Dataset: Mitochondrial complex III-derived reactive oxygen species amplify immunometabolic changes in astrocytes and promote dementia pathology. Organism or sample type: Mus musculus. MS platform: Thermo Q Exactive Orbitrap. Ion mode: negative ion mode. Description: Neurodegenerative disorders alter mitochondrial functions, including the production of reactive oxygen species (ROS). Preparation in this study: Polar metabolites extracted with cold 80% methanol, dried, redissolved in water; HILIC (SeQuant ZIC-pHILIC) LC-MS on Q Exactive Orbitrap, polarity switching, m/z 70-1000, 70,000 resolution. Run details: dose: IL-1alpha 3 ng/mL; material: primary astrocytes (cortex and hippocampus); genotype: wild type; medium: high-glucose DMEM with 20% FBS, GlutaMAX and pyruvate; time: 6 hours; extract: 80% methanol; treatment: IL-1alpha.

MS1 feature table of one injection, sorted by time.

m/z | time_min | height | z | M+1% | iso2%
180.033 | 6.99 | 3.7e4 | - | - | -
250.052 | 6.99 | 2.6e4 | - | - | -
156.005 | 6.99 | 2.5e4 | - | - | -
186.077 | 6.99 | 2.5e4 | - | - | -
188.056 | 6.99 | 2.4e4 | - | - | -
199.072 | 6.99 | 2.4e4 | - | - | -
180.066 | 6.99 | 2.3e4 | - | - | -
131.093 | 7.01 | 7.6e4 | - | - | -
201.035 | 7.01 | 5.9e4 | - | - | -
214.015 | 7.01 | 4.4e4 | - | - | -
142.025 | 7.01 | 4.1e4 | - | - | -
330.057 | 7.01 | 3.9e4 | - | - | -
370.075 | 7.01 | 3.7e4 | - | - | -
173.045 | 7.01 | 3.2e4 | - | - | -
201.053 | 7.01 | 2.9e4 | - | - | -
151.007 | 7.01 | 2.7e4 | - | - | -
130.048 | 7.03 | 9.7e4 | - | - | -
130.095 | 7.03 | 6.5e4 | - | - | -
274.024 | 7.03 | 4.0e4 | - | - | -
225.098 | 7.03 | 3.6e4 | - | - | -
142.996 | 7.03 | 2.4e4 | - | - | -
215.067 | 7.05 | 2.8e5 | 1 | 10 | -
171.077 | 7.05 | 5.3e4 | - | - | -
188.010 | 7.05 | 4.6e4 | - | - | -
114.936 | 7.05 | 3.3e4 | - | - | -
165.076 | 7.07 | 2.2e5 | - | - | -
201.016 | 7.07 | 6.6e4 | - | - | -
147.946 | 7.07 | 2.3e4 | - | - | -
137.987 | 7.09 | 9.3e4 | - | - | -
322.077 | 7.09 | 6.9e4 | - | - | -
146.082 | 7.09 | 3.7e4 | - | - | -
136.051 | 7.09 | 2.7e4 | - | - | -
464.099 | 7.09 | 2.7e4 | - | - | -
125.900 | 7.09 | 2.3e4 | - | - | -
176.092 | 7.11 | 2.1e5 | - | - | -
300.093 | 7.11 | 1.1e5 | 1 | 20 | 15
133.050 | 7.11 | 9.8e4 | - | - | -
382.096 | 7.11 | 9.1e4 | - | - | -
201.035 | 7.11 | 7.1e4 | - | - | -
218.114 | 7.11 | 4.5e4 | - | - | -
